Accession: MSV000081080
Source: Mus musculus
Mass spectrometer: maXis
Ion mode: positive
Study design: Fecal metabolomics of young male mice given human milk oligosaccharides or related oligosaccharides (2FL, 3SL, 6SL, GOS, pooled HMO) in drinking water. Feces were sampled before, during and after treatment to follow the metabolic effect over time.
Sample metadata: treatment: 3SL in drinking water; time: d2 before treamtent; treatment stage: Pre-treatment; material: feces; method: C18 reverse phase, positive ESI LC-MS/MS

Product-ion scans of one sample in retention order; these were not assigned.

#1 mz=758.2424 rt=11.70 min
Tall (50-100%):
115.0819, 467.3303, 460.3279, 409.2824, 518.8627, 460.8275, 438.3123, 605.4259, 491.3447, 489.3494, 306.2017, 554.3977, 496.3565, 431.3035

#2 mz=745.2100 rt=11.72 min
Short (0-10%):
621.4418, 726.1971, 438.3083, 563.3997, 525.3719, 447.3054, 438.8064, 467.8289, 725.8576, 525.8696, 496.3462, 496.8504, 429.3030
Tall (50-100%):
745.2106

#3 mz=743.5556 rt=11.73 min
Medium (10-50%):
438.3108, 737.5321, 525.3764, 447.3113, 313.2131, 438.8036, 409.2776, 117.0947
Tall (50-100%):
496.3524, 740.5237, 525.8790, 409.7861, 215.1521, 740.2751

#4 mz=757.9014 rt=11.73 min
Tall (50-100%):
496.3532, 186.1330, 373.2502, 467.3248, 375.2508, 402.2742, 431.2993, 438.3098, 115.0811, 108.0888, 489.3318, 466.3079, 754.5319, 447.3099

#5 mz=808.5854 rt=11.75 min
Short (0-10%):
562.3882, 803.6290, 525.3654, 158.1324
Medium (10-50%):
760.2253, 759.5514, 761.2313, 744.2087, 409.2794, 760.5559, 790.7974, 759.6195
Tall (50-100%):
808.5870, 759.8866

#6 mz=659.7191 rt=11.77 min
Short (0-10%):
117.1013, 656.4720, 309.1335, 438.3061, 490.2810, 534.3779, 409.2659, 216.1477, 419.2763
Medium (10-50%):
373.2437, 637.4364, 584.4151, 426.2825
Tall (50-100%):
659.7200

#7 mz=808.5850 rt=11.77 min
Short (0-10%):
760.8854, 380.7901, 641.3907, 194.1311, 707.9996, 476.8299, 744.8789, 725.8794
Medium (10-50%):
759.8870, 760.2238, 760.5509, 759.5637, 475.3204
Tall (50-100%):
808.5844

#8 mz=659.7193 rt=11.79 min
Short (0-10%):
409.2779, 655.6774, 477.3219, 172.1212, 461.3170, 599.9435, 411.7712, 150.0999, 525.3763, 99.0851, 417.2961, 467.3658
Medium (10-50%):
366.2346
Tall (50-100%):
659.7200

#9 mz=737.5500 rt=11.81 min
Medium (10-50%):
525.8651, 389.2637, 438.3068, 371.2611, 496.3524, 447.3180, 583.4175, 313.2104, 496.8510, 554.9005
Tall (50-100%):
409.2804, 467.3287, 380.2629, 525.3741

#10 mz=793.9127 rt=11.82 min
Short (0-10%):
746.5375, 444.3172, 777.1355, 395.2671, 746.9749, 583.9292, 177.1262
Medium (10-50%):
746.2192, 744.8834, 745.8810, 467.3285
Tall (50-100%):
793.9142, 745.2074, 745.5470

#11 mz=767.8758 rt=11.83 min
Medium (10-50%):
745.8824, 764.8904, 746.2175, 90.9800, 745.6235, 226.9570, 746.9152, 764.2310, 764.5656, 720.8339, 725.5378
Tall (50-100%):
744.8823, 745.2140, 745.5491

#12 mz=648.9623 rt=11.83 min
Medium (10-50%):
583.4153, 327.2537, 343.2320, 640.5469, 343.2026, 605.1014, 345.7078, 569.8957, 366.2606, 388.2549, 513.3359, 440.2992, 488.3430
Tall (50-100%):
648.9630

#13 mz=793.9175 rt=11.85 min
Short (0-10%):
511.3619, 447.3157, 350.2398, 745.9874, 491.3529, 752.7849, 739.2907
Medium (10-50%):
745.5440, 744.8793, 745.8877, 438.3175, 746.2175
Tall (50-100%):
793.9134, 745.2165

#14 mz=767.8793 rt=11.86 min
Short (0-10%):
748.6645
Medium (10-50%):
745.8854, 746.2137, 764.5425, 746.5377, 765.5390, 746.5789, 725.8530, 745.4277, 765.2261, 729.2709
Tall (50-100%):
745.2161, 744.8746, 745.5472

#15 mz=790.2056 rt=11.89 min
Short (0-10%):
175.1422, 745.3431, 696.0048, 228.8268, 737.5457
Medium (10-50%):
745.5476, 745.8873, 746.2132, 424.2916, 627.4498, 395.2640, 371.2628
Tall (50-100%):
745.2169, 744.8779

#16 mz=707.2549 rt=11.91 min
Medium (10-50%):
417.2723, 165.1085, 228.8271, 541.3699, 705.5188, 424.7958, 670.9777, 412.2897, 473.3265, 133.0991, 335.0576, 646.5142, 656.3934
Tall (50-100%):
707.2596

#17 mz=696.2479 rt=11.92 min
Medium (10-50%):
659.9768, 439.2994, 532.0253, 693.0752, 172.1220, 173.1041, 670.1249, 693.2833, 170.9711, 203.1027, 369.0210, 331.2295, 306.1849
Tall (50-100%):
696.2478

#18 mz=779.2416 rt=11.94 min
Short (0-10%):
489.3496, 726.1995, 762.6141, 408.2834, 429.8181, 777.3207, 410.2823, 421.2431, 342.2393, 460.3196, 563.4153, 466.8659
Medium (10-50%):
186.1405
Tall (50-100%):
779.2415

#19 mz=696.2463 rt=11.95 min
Medium (10-50%):
396.2700, 158.9763, 620.9376, 694.6674, 577.9127, 453.3089, 571.9780, 421.9697, 442.2800, 570.3958, 543.3846, 526.8797, 133.0923
Tall (50-100%):
696.2468

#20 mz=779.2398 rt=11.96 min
Short (0-10%):
489.8458, 438.3090, 351.7377, 179.1405, 740.0383, 489.3475, 725.8637, 433.3052, 460.3212, 776.4616, 380.2678, 467.3344, 545.4022
Tall (50-100%):
779.2398

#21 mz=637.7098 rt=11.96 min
Medium (10-50%):
163.0053, 461.3580, 467.8370, 389.3471, 379.2690, 306.2095, 90.9825, 343.2366, 395.1151, 400.9534, 536.3863, 580.5632, 629.8714
Tall (50-100%):
637.7074

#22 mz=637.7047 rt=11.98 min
Short (0-10%):
108.0889, 424.2984, 176.8058, 162.9817, 624.3423, 269.2511, 306.2150, 475.8340, 195.1102, 259.1151, 295.2121
Medium (10-50%):
555.3872, 634.2921
Tall (50-100%):
637.7062

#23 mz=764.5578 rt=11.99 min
Short (0-10%):
447.3104, 273.1963, 519.3745, 555.4130, 158.9699, 496.8541, 382.7596, 99.0891, 718.5017
Medium (10-50%):
744.8831, 745.2136, 745.5391, 745.8740
Tall (50-100%):
764.5628

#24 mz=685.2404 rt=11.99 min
Medium (10-50%):
681.7355, 682.2368, 670.9818, 461.3003, 670.4858, 649.2238, 673.9667, 133.0908, 401.9393, 518.4597, 681.3984, 351.2458, 446.2921
Tall (50-100%):
685.2393

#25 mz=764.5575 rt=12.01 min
Short (0-10%):
745.5519, 389.2643, 313.2065, 737.5351, 760.8694, 433.2748, 525.3754, 380.2662, 226.9635, 409.3021, 577.7443
Medium (10-50%):
745.1978, 744.8746
Tall (50-100%):
764.5584

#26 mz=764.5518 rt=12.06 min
Short (0-10%):
467.3225, 525.3770, 745.2091, 554.3945, 613.4266, 737.5298, 496.3504, 331.2214, 545.3852, 447.3071, 744.8641, 438.7953, 221.0041
Tall (50-100%):
764.5521

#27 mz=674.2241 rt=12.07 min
Medium (10-50%):
518.0160, 301.2236, 373.2542, 526.3612, 103.0776, 415.9657, 531.8532, 90.9767, 151.0915, 117.0951, 671.4525, 493.3187, 374.2320
Tall (50-100%):
674.2228

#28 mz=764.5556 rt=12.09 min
Short (0-10%):
438.3008, 745.1959, 389.2651, 186.1331, 467.3271, 554.3901, 505.3432, 525.3741, 745.5313, 409.2814, 438.8056, 496.3466, 737.5371
Tall (50-100%):
764.5559

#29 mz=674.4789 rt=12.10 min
Medium (10-50%):
468.3094, 345.2173, 108.0927, 301.2173, 157.1084, 504.8389, 556.9053, 621.4396, 637.6871, 158.9731, 431.2981, 586.4011, 135.0151
Tall (50-100%):
674.4801

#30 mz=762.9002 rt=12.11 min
Tall (50-100%):
467.8282, 467.3271, 496.3490, 554.8925, 117.0944, 447.3121, 738.5255, 267.1853, 759.8740, 409.2829, 313.2133, 438.3042, 737.5251, 759.3317

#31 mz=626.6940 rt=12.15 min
Medium (10-50%):
624.4124, 497.8744, 593.4120, 417.7855, 355.0015, 417.2899, 623.3919, 284.1960, 395.1820, 188.0678, 336.0776, 446.2937, 439.2993
Tall (50-100%):
626.6969

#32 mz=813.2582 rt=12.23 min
Medium (10-50%):
764.8904, 765.2267, 765.9128, 764.2175, 722.4828, 767.5344, 583.4257, 765.5408, 370.9633, 541.3594, 765.4238, 680.4807
Tall (50-100%):
813.2560, 764.5568

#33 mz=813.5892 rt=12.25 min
Medium (10-50%):
765.2147, 764.2156, 795.5664, 764.5501, 438.7927, 744.0104, 765.5679, 89.0651, 495.7163, 764.4167, 765.8892, 482.3529
Tall (50-100%):
813.5895, 764.8890

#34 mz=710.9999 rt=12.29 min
Medium (10-50%):
523.3470, 696.4731, 473.1755, 426.9529, 581.3994, 395.2707, 327.2381, 424.2885, 674.4965, 706.7467, 707.5049, 417.2892, 556.0555
Tall (50-100%):
710.9995

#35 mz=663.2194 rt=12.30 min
Short (0-10%):
158.9685, 467.3165, 642.4468, 409.3072, 447.3140, 235.0430, 378.1230, 658.8226, 490.8355, 329.2592, 329.0583, 507.0220
Medium (10-50%):
496.3480
Tall (50-100%):
663.2193

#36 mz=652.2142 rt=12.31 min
Medium (10-50%):
649.4627, 268.1834, 643.2958, 551.7371, 406.2600, 217.1146, 244.0735, 438.2988, 584.8942, 407.2024, 650.1867, 435.3097, 568.4009
Tall (50-100%):
652.2159

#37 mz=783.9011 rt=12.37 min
Short (0-10%):
747.7680
Medium (10-50%):
764.5593, 764.2210, 389.2580, 764.8797, 467.3292, 728.5400, 749.8516, 743.5554, 157.1061, 373.2550, 525.3631, 351.7490
Tall (50-100%):
783.9018

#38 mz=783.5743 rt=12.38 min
Short (0-10%):
409.2808, 779.8811, 764.5607, 730.2263, 525.8846, 467.8333, 438.3026, 554.8903, 670.4790, 764.2235, 331.8708, 683.5919, 780.3046
Tall (50-100%):
783.5645

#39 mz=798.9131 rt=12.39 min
Short (0-10%):
402.7715
Medium (10-50%):
743.1439, 489.3390, 783.6442, 187.1394, 373.7683, 487.3383, 745.1993, 157.1360, 186.1318, 273.1818, 293.1945, 730.4197
Tall (50-100%):
798.9168

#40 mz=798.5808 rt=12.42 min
Short (0-10%):
467.8270, 179.1202, 525.8666, 460.3763, 735.1721, 402.2723, 226.9674, 209.1431, 459.8220, 777.5958, 233.1791, 496.3574
Medium (10-50%):
431.7986
Tall (50-100%):
798.5789

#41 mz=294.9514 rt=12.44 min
Short (0-10%):
116.9871, 128.0730
Medium (10-50%):
158.9722, 247.9771, 119.9588, 120.9629, 133.9779, 211.9514, 254.2938, 229.9692, 90.9798, 249.2040
Tall (50-100%):
115.9678, 117.9656

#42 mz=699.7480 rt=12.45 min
Medium (10-50%):
389.2456, 158.9716, 329.2577, 554.3992, 685.0123, 479.6848, 388.7672, 513.3552, 650.9598, 688.0334, 528.3735, 566.0734, 602.4842
Tall (50-100%):
699.7474

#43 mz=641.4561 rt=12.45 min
Medium (10-50%):
162.9988, 186.1287, 388.2602, 388.7555, 380.2729, 176.9769, 255.0761, 330.7494, 496.3564, 158.9681, 320.8779, 409.2685, 480.9742
Tall (50-100%):
641.4556

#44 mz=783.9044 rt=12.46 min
Short (0-10%):
438.3030, 525.3750, 525.8599, 700.0060, 583.4122, 781.2471, 467.3211, 495.3548, 680.4953, 764.2261, 506.3752, 641.4651, 621.4449
Tall (50-100%):
783.9059

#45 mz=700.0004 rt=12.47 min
Medium (10-50%):
158.9713, 541.8748, 554.4183, 624.0222, 583.9307, 401.9259, 467.3222, 679.4618, 278.2227, 294.9499, 333.1981, 694.4052, 503.6901
Tall (50-100%):
700.0056

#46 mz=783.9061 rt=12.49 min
Short (0-10%):
496.8546, 467.3248, 438.8070, 525.3772, 467.4249, 680.4959, 487.8398, 371.2527, 778.0240, 575.0345, 764.5521, 468.3382, 554.3937
Tall (50-100%):
783.9066

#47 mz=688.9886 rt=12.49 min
Medium (10-50%):
657.4589, 359.2276, 453.8146, 684.9796, 388.7676, 526.3602, 133.0935, 598.4318, 326.2314, 380.2561, 389.2711, 555.3832, 595.3864
Tall (50-100%):
688.9907

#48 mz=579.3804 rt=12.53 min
Short (0-10%):
178.9130, 305.3762, 441.1984, 353.0710, 389.3166, 441.2652
Medium (10-50%):
328.2424, 327.2390, 443.1129, 111.0458, 184.8947, 249.9391, 193.0187
Tall (50-100%):
579.3746

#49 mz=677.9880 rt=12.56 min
Medium (10-50%):
475.3231, 674.4966, 252.1754, 473.1671, 637.9042, 439.3001, 380.2635, 672.1075, 493.3611, 465.3209, 359.2348, 405.1926, 579.4283
Tall (50-100%):
677.9830

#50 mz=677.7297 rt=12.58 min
Medium (10-50%):
438.8057, 555.8900, 641.9723, 373.2518, 609.7520, 658.4521, 288.7185, 641.7557, 481.3236, 475.3357, 496.8597, 606.9276, 640.7841
Tall (50-100%):
677.7299

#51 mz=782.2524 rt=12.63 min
Tall (50-100%):
467.8274, 438.3036, 525.3705, 526.3719, 157.1158, 467.3307, 351.2441, 389.2636, 409.2829, 747.3002, 447.3087, 505.3568, 438.8048, 371.2660

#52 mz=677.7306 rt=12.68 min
Short (0-10%):
345.2227, 424.2910, 655.0062, 395.2722, 470.0008, 177.1191, 589.3258, 454.9821, 135.0149, 418.4311, 397.3182, 497.3413
Medium (10-50%):
327.2366
Tall (50-100%):
677.7314

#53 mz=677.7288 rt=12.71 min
Medium (10-50%):
496.3433, 547.3847, 344.2215, 467.3144, 541.7095, 648.0530, 656.2316, 564.3829, 467.0093, 525.3779, 427.1650, 633.0694, 675.8143
Tall (50-100%):
677.7308

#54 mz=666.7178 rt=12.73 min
Short (0-10%):
392.2796, 438.8168, 342.8878, 487.3429, 656.4684, 663.4630, 664.0695, 563.3987
Medium (10-50%):
467.8369, 158.9661, 226.9581, 377.9120, 381.2585
Tall (50-100%):
666.7173

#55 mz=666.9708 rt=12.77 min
Medium (10-50%):
435.9681, 424.2911, 662.7577, 476.8185, 635.0784, 636.8732, 533.0060, 546.0228, 620.4319, 341.2328, 336.7052, 396.0878, 494.6770
Tall (50-100%):
666.9694

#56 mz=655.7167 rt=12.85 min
Medium (10-50%):
148.9849, 388.2511, 179.0020, 546.8987, 409.7891, 475.3283, 438.3047, 485.0471, 56.9384, 320.9682, 359.2209, 532.3428, 295.1328
Tall (50-100%):
655.7129

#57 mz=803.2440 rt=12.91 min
Short (0-10%):
714.5124, 447.2993, 438.7715, 756.4152, 247.8386, 793.7829, 371.2524, 389.2070, 613.4247, 746.7250
Medium (10-50%):
186.1304, 496.3486, 621.4288
Tall (50-100%):
803.2465

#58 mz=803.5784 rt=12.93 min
Medium (10-50%):
525.3672, 496.8512, 612.4351, 496.3550, 268.1853, 731.9891, 714.4962, 488.3488, 801.7278, 409.2970, 466.3164, 438.3016, 357.9102
Tall (50-100%):
803.5818

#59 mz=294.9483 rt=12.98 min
Short (0-10%):
92.9502, 211.9476, 120.9612, 136.9777, 137.1313, 112.0883, 121.9551
Medium (10-50%):
158.9722, 119.9600, 247.9719, 157.9631, 114.9605
Tall (50-100%):
115.9671, 117.9629

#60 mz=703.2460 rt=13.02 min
Medium (10-50%):
221.0099, 554.3838, 496.3298, 90.9800, 392.2676, 449.9682, 700.0040, 484.9932, 257.8458, 367.2369, 581.0841, 278.1700, 426.3096
Tall (50-100%):
703.2472

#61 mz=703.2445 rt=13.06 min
Medium (10-50%):
686.4586, 158.9745, 329.1972, 217.1427, 698.6536, 577.4005, 460.3042, 677.9482, 511.3481, 570.3832, 611.4207, 366.2436, 692.5244
Tall (50-100%):
703.2438

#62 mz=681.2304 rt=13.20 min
Short (0-10%):
555.8788, 439.9546, 515.0680, 555.3729, 468.3115, 410.7662, 261.0385
Medium (10-50%):
343.2325, 455.6625, 396.9436, 439.2918, 409.7756, 546.7348
Tall (50-100%):
681.2347

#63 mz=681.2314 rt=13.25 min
Medium (10-50%):
389.2770, 525.3680, 453.3200, 526.3593, 554.3978, 556.8886, 644.9588, 455.3158, 455.6552, 503.6642, 228.9741, 417.2676, 611.0990
Tall (50-100%):
681.2346

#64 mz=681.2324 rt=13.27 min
Medium (10-50%):
343.2249, 623.1197, 411.2794, 299.2113, 489.8715, 538.8582, 165.1189, 311.0876, 344.0681, 455.3076, 468.3018, 636.3950, 678.4525
Tall (50-100%):
681.2338

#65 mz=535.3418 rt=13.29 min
Short (0-10%):
232.0859, 301.2256, 146.9149, 355.2641
Medium (10-50%):
233.0843, 371.2795, 301.0155, 315.1501, 163.0022, 302.2383, 346.2837, 397.2375, 409.2051
Tall (50-100%):
535.3406

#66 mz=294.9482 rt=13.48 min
Short (0-10%):
115.9901, 136.9729, 254.2855, 229.9647, 185.9700, 255.2918, 213.9464
Medium (10-50%):
117.9622, 119.9584, 116.9706, 90.9812, 158.9681, 133.9817
Tall (50-100%):
115.9680

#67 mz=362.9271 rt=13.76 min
Medium (10-50%):
158.9641, 90.9779, 226.9552, 228.2358, 226.0516, 315.0688, 159.9735, 337.1694, 285.2615, 244.1481, 181.0847, 361.3057, 248.1594
Tall (50-100%):
361.1439
